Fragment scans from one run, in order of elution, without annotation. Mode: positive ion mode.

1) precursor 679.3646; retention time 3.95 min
     mass Intensity
-------------------
  59.0609       100
  60.0783        12
  82.9428         2
 181.8860         3
 206.1787         2
 229.1937         6
 247.1838         2
 250.8548         2
 336.0464         2
 359.3058         2
 383.1868         2
 385.3026         3
 385.6637         2
 414.8389         3
 455.8114         2
 479.6729         2
 482.8072        10
 549.8351         6
 557.0508         2
 579.7271         2
 580.0208         6
 591.3875         2
 636.6149         9
 650.0032         4

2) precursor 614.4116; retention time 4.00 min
     mass Intensity
-------------------
  42.0342        10
  42.0516         3
  45.0350        15
  58.9585         3
  89.0607         9
 133.0822         5
 135.1285         4
 168.8036         3
 189.1572         9
 206.0609         3
 206.9909        14
 208.7883         3
 218.2508         3
 248.8347         3
 303.1443         5
 341.9251         8
 351.2683         3
 387.6589         3
 390.2975         5
 392.7119         5
 445.3379         6
 448.0815         5
 509.4304         9
 522.1117         4
 564.6550         3
 599.7284         5
 614.4062       100

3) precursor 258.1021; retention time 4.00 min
     mass Intensity
-------------------
  73.0672        37
  93.0660         8
  93.0954         3
 106.0643       100
 120.0465        14
 120.0664         6
 155.1585         3
 186.0553        14
 186.9906         4
 206.0445         6
 220.0918         3
 248.9932         3

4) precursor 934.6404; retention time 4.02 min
     mass Intensity
-------------------
 415.1768        14
 471.2333        22
 472.2450         3
 527.3016        58
 528.2948         3
 563.2386         9
 581.2394        20
 583.3690         8
 594.6689         3
 604.6672        11
 604.7316         4
 619.2921        10
 637.2990        61
 637.4396         3
 638.3141         4
 639.4362        14
 675.3571        24
 675.4489         4
 676.3441         2
 693.3636        83
 694.3634         7
 701.3807         2
 731.4136        59
 732.4103         7
 732.7279         2
 738.0542         4
 749.4252       100
 749.6690         2
 750.4273        10
 787.4719         8
 798.5491         2
 805.4819        10
 806.4870         4
 843.5399        10
 917.5969         2
 934.6396        28

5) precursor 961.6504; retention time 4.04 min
     mass Intensity
-------------------
  45.0457        99
  45.0709        10
  77.9454         4
  95.0962         5
 132.8376         5
 154.8593         5
 170.9810        10
 214.0406         4
 309.7918         5
 321.2812         5
 333.7872        11
 337.3739         5
 375.7668         4
 460.2348         4
 471.7803         4
 485.7170         4
 514.8781         4
 522.1108         4
 529.5548         5
 544.6235         5
 549.3748         4
 552.3425         4
 569.5358         4
 603.3762        12
 606.7122         4
 629.7793         4
 634.6953         4
 680.8470         4
 691.3498         7
 780.7983         5
 784.0338         6
 784.7094         6
 851.3278         5
 851.9464         4
 899.6588         4
 961.6360       100

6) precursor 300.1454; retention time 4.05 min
     mass Intensity
-------------------
  43.0520         3
  58.0488         2
  79.0515         7
  93.0576        24
 106.0640       100
 108.0767        11
 108.1170         3
 118.9968         3
 138.8617         2
 147.0308         3
 149.0513         8
 180.0839         3
 183.9295         2
 205.2315         3
 215.8054         3
 228.9995         3
 242.7516         2
 258.1087         3
 282.1356        20
 282.1981         2
 282.9647         3
 294.8427         3
 300.1450        98

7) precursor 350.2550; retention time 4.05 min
     mass Intensity
-------------------
  56.0574         8
  87.0616        87
  89.0372        33
 115.0933       100
 115.8907         5
 117.0720        13
 143.0828        29
 156.0190         5
 171.1205        39
 171.2096         5
 190.0867         5
 266.3241         5
 278.1289         8
 289.9514         5
 309.1366         8

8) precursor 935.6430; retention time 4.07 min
     mass Intensity
-------------------
  47.9948        18
 356.7517        15
 415.1753        29
 416.1804        74
 433.2002        12
 471.2148        72
 472.2409        24
 516.6660        16
 527.2934        62
 537.3193        13
 563.2400        24
 581.2484       100
 584.3874        38
 589.4350        24
 626.8422        19
 637.2917        81
 638.2995        21
 638.3535        20
 675.3226        44
 693.3503        32
 694.3671        96
 694.5112        13
 694.6935        20
 731.5027        22
 732.4136        91
 732.5323        13
 732.6354        14
 749.4256        58
 750.4390        48
 788.9642        17
 806.4685        24
 807.4823        25
 887.8291        48
 904.3528        20
 914.0339        13
 935.6295        30

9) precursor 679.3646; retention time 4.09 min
     mass Intensity
-------------------
  59.0606       100
  69.0477        14
  87.9053         4
 100.1352         3
 104.0179         3
 133.0824         5
 133.1150         4
 142.0957         2
 176.0307         3
 201.7692         5
 216.9843         3
 219.0195         3
 221.9619         3
 230.2446         3
 240.9739         3
 288.9171        12
 293.1400         3
 329.0912         2
 448.9941         3
 489.2518         3
 512.3017         3
 515.3568         3
 530.2722         2
 555.0226         4
 604.7616         3
 633.2700         3

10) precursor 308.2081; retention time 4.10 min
     mass Intensity
-------------------
  49.0169         8
  59.0294        20
  59.0498        16
  73.0476        14
  85.0681         8
  87.0619       100
  89.0388        52
 115.0553         9
 129.0741        96
 150.0617        27
 150.1318         8
 160.1068        32
 196.9976        25
 211.0672        18
 291.1563        14
 300.6903         8

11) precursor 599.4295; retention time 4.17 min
     mass Intensity
-------------------
  45.0453        25
  45.0670         4
  59.0497        20
 133.1003         5
 168.1105         6
 176.0985         4
 253.9841         5
 266.9153         4
 281.7838         4
 287.1612         4
 314.2673         4
 323.1794        12
 323.2547         5
 367.4298         4
 402.2996         4
 419.2634         5
 443.7272         4
 452.9699         4
 549.1007         5
 554.1310         4
 589.3920         4
 599.4214       100

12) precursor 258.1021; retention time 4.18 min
     mass Intensity
-------------------
  55.0512        34
  80.0535        17
  80.0799         5
  93.0560        43
  93.0844        10
 106.0662       100
 107.0879        10
 108.0859         7
 123.8901         5
 133.0103         7
 134.9908        19
 135.0231         7
 136.0606         5
 136.8506         5
 168.9780         8
 170.1517         5
 172.8824         8
 186.0579        24
 208.8667         5
 220.0668         5
 221.0301         4

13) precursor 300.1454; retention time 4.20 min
     mass Intensity
-------------------
  87.0650         3
  87.0806         3
  93.0682         2
 106.0655        87
 106.1342         2
 107.0756         4
 108.0800         7
 120.0847         3
 155.8658        11
 207.7878         2
 230.1367         6
 236.0865         7
 236.1299         3
 251.1805         3
 256.8327         2
 270.0918         6
 282.1312         9
 283.1273         6
 300.1493       100

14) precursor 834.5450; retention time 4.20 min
     mass Intensity
-------------------
  57.0352        10
 149.1329        20
 234.1711         5
 283.0120        27
 283.0849         7
 292.7018         5
 348.2962         6
 349.1971         4
 397.2549         4
 408.8673         4
 433.8011         8
 518.5738         4
 535.5864         5
 543.4427         5
 574.5182        57
 574.6275         4
 574.7304         4
 574.7728         5
 575.0487         4
 575.4409         4
 575.5126        19
 592.5225        11
 594.1996         6
 625.0719         4
 638.4869         4
 650.8802         4
 654.4777         7
 671.5929         4
 672.5038        17
 673.8605         4
 695.3992         5
 747.4009         4
 750.6721         4
 831.8022         4
 832.0656         4
 834.5502       100

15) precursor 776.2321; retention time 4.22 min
     mass Intensity
-------------------
  69.9274         4
  89.0609         9
 130.1753         6
 184.0929         5
 207.0607         5
 223.0624        43
 223.1100         4
 250.1871         4
 262.1786         5
 281.0479        27
 283.0674         5
 297.0947        12
 319.2166         4
 341.0254        10
 342.0072         6
 355.0674       100
 371.1016        72
 372.0878         9
 386.9391         4
 403.4496         5
 415.0450        28
 415.1231         5
 424.4601         4
 429.0815        37
 430.0818         4
 445.1105        19
 452.7500         4
 461.4099        12
 489.0468         7
 503.1031         7
 503.1483         9
 540.4204         4
 567.0601         6
 605.9488         4
 682.1691         4
 727.2759         5

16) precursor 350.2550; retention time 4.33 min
     mass Intensity
-------------------
  59.0318        11
  59.0555         4
  61.0145        12
  61.0316         9
  81.0440         4
  87.0619        74
  89.0396         6
 115.0555         9
 115.0930       100
 116.0842        18
 143.0851        24
 143.1730         4
 165.0945        23
 165.1834         6
 165.2130         4
 171.1170        35
 171.1419        22
 171.2031         4
 187.0496         8
 219.8619         4
 266.3057         4

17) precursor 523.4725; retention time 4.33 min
     mass Intensity
-------------------
  43.0684         9
  43.9474         8
  57.0686        27
  57.0890        12
  71.0861       100
  79.9102         8
  81.0686        72
  83.0840        28
  85.1062        26
  97.1004        22
 109.0990        12
 111.1111        30
 137.1284        32
 151.1379        12
 184.0723        50
 198.8579         8
 238.0982         8
 238.8744         9
 240.1276         8
 291.0291        11
 408.8755         8
 463.3692         9
 474.8047        10
 519.2933         9
 523.4682        63

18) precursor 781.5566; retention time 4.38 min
     mass Intensity
-------------------
  72.0802         2
  81.9354         1
 121.1046         6
 125.0000         5
 176.8309         2
 184.0726       100
 184.1622         2
 185.0287         2
 185.0748        18
 185.1382         4
 186.0662         2
 199.1490         2
 203.8456         2
 251.8560         2
 300.2875         3
 404.3616         2
 406.3742        11
 423.1012         3
 428.2798         2
 429.3501         2
 440.8918         8
 441.0207         2
 492.9855         2
 518.3514         2
 615.9393         2
 682.2434         3
 684.0270         2
 690.8925         2
 699.2868         2
 721.4299         3
 773.6464         3
 781.5558        40

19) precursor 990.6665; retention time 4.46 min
     mass Intensity
-------------------
 183.0743         7
 219.1793        25
 301.8170         7
 311.3015         8
 386.1378         6
 471.2004        12
 471.8985        18
 472.2151         6
 475.0360         6
 527.2464        22
 563.2110        17
 564.2031         7
 576.2322        13
 583.3280        25
 623.6276         6
 637.2475        37
 637.4123         6
 638.3680         9
 639.7578         7
 648.5045         7
 649.7668         6
 650.7779        11
 670.1425         7
 675.3141         7
 675.4484         7
 693.3166        49
 693.4038         6
 694.3298        28
 694.3979         6
 695.4487        22
 749.3923        21
 749.4751         9
 749.5376         6
 805.4051         7
 811.2719         8
 990.6683       100

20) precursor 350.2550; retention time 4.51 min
     mass Intensity
-------------------
  42.0583         4
  56.0472        21
  58.0462         9
  58.0825         5
  59.0575         8
  87.0629        61
  87.0904        11
  88.8664         4
 115.0571         9
 115.0927       100
 117.0743        13
 132.0526         5
 143.0853        61
 171.1239        36
 173.9712         4
 186.9949         3
 213.7887         4
 214.1662         4
 225.9673         3
 237.1635         4
 255.1464         4
 257.2815         4
 284.1141         4
 290.1917         9
 331.8483         3
 346.3843         4

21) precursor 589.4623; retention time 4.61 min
     mass Intensity
-------------------
  56.9245         6
  57.0710        12
  59.0595       100
  60.0079         3
  97.0729        16
 106.8714         7
 112.1431         3
 122.1122         3
 162.9316         3
 167.1525         3
 223.2365         4
 249.9637         4
 296.1958         3
 303.1306         7
 313.2601         3
 342.0910         3
 349.8280         4
 353.9703         3
 364.8143         3
 365.8463         3
 403.2654         9
 405.0207         3
 415.1870         3
 440.4906         3
 491.4952         3
 500.1024         3
 505.9254         4
 538.1934         3
 540.5015         3
 557.5994         4
 558.1869         3
 565.0240         3

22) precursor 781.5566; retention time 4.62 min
     mass Intensity
-------------------
 106.9314         1
 180.0372         1
 184.0721       100
 184.1394         4
 184.1936         2
 184.9923         1
 185.0818        12
 185.1313         2
 316.2868         1
 354.7259         1
 357.1316         1
 363.3073         4
 506.7357         2
 513.1054         1
 540.2592         2
 554.2314         3
 573.2175         1
 579.0389         2
 581.1948         1
 581.2943         1
 589.9393         1
 645.7904         2
 702.4261         3
 707.4861         3
 710.3739         1
 719.2497         2
 726.2603         1
 775.6470         1
 777.1834         1
 781.5667        33

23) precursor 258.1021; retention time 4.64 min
     mass Intensity
-------------------
  57.0688         8
  57.0815        12
  77.0358        20
  77.0525         8
  77.0912         8
  91.0606        23
  93.0561        12
 106.0655       100
 106.1008         9
 123.0346         5
 133.0114        30
 183.8970         7
 186.0565         6
 187.0737         5
 191.9079        11
 216.1369         9
 230.8200         6
 240.0888        19
 241.2770         5

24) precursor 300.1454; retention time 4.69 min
     mass Intensity
-------------------
  41.0386         3
  82.0666         5
  89.0578        11
  93.0552        12
  93.0806         2
  96.0493         3
 106.0660       100
 142.8609         2
 151.9705         4
 168.0440         6
 175.0556         4
 198.1694         3
 214.0950        10
 232.0278         2
 233.9985         2
 268.8906         2
 278.7653         3
 282.1280         8
 282.1977         3
 300.1454        78

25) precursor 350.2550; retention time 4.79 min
     mass Intensity
-------------------
  42.9861         3
  59.0300        23
  80.9923         3
  87.0633        68
  87.0950         8
  89.0427         8
 115.0553        30
 115.0919       100
 117.0690        18
 134.8839         3
 143.0906         9
 147.0677         6
 152.1595         3
 171.1212        33
 218.8694         3
 219.0535         3
 233.2965         3
 282.9024         3
 284.1617         6
 290.2161         3
 302.0074         3
 302.0673         3

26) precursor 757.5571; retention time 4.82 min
     mass Intensity
-------------------
  86.0949         3
 104.1010         1
 184.0732       100
 184.1469         4
 184.2001         3
 185.0786        13
 186.9636         1
 194.9983         3
 471.4302         1
 735.9819         1
 757.5547        27

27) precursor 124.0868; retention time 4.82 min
     mass Intensity
-------------------
  42.0329       100
  77.0390        66
  83.0596        55

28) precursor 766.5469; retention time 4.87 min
     mass Intensity
-------------------
  57.0684         2
  86.0969        19
  98.0484         1
 146.9780         8
 147.0619         2
 147.9824         2
 184.0723        56
 184.1462         2
 185.0864         2
 186.0022         4
 232.8434         1
 248.9661         2
 338.2984         1
 433.9448         1
 465.2208         2
 465.2679         1
 501.3853         2
 502.2110         1
 511.0802         2
 561.4814         4
 562.2896         2
 562.4915         3
 562.6234         1
 583.4670        23
 595.9091         1
 596.3859         1
 625.5142         5
 707.4625        31
 707.6216         2
 708.4496         9
 708.5678         1
 709.4437         2
 736.4092         1
 740.5358         3
 759.0509         2
 766.5381       100

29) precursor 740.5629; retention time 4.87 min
     mass Intensity
-------------------
  75.8847         5
  81.0732         3
  86.0953         3
  86.1108         3
  88.8829         3
  89.0627         9
  96.0847         3
 107.9731         3
 135.1158        10
 146.9843        13
 162.9551         8
 184.0732        49
 184.1515         3
 184.9508         3
 247.9695         3
 257.9907         3
 337.2625         3
 376.6589         3
 475.2934         3
 481.7888         2
 483.9850         2
 523.8587         2
 547.3342         2
 559.7664         3
 596.2736         7
 599.4866         9
 600.4890         3
 675.4792         2
 681.4335        16
 681.5204         3
 682.4500         9
 699.4688         2
 740.5670       100

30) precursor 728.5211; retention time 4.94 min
     mass Intensity
-------------------
  71.0898         2
  79.0528         2
  79.0730         2
  86.0982         6
 133.0806         3
 137.1282         2
 146.9808        27
 147.0303         3
 150.0014         1
 225.2154         4
 233.1977         6
 233.8304         1
 332.2907         6
 391.2227         4
 450.3045         2
 522.5674         2
 523.4650        32
 523.5824         2
 524.2932         1
 545.4563        34
 545.5984         2
 573.4810         2
 586.4971         4
 586.5486         2
 587.4752         4
 598.1669         1
 610.4891         2
 622.4376         6
 669.4504        58
 669.6835         2
 669.9500         1
 670.4466         4
 671.0500         1
 671.5878         2
 707.3443         2
 728.5217       100

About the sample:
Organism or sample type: Mus musculus
Sample: method: Q-TOF positive mode, MS/MS, CSH column
Dataset: Metabolomics Workbench ST000321 - GNPS - Effects of LGG on current drinkers gut metabolism
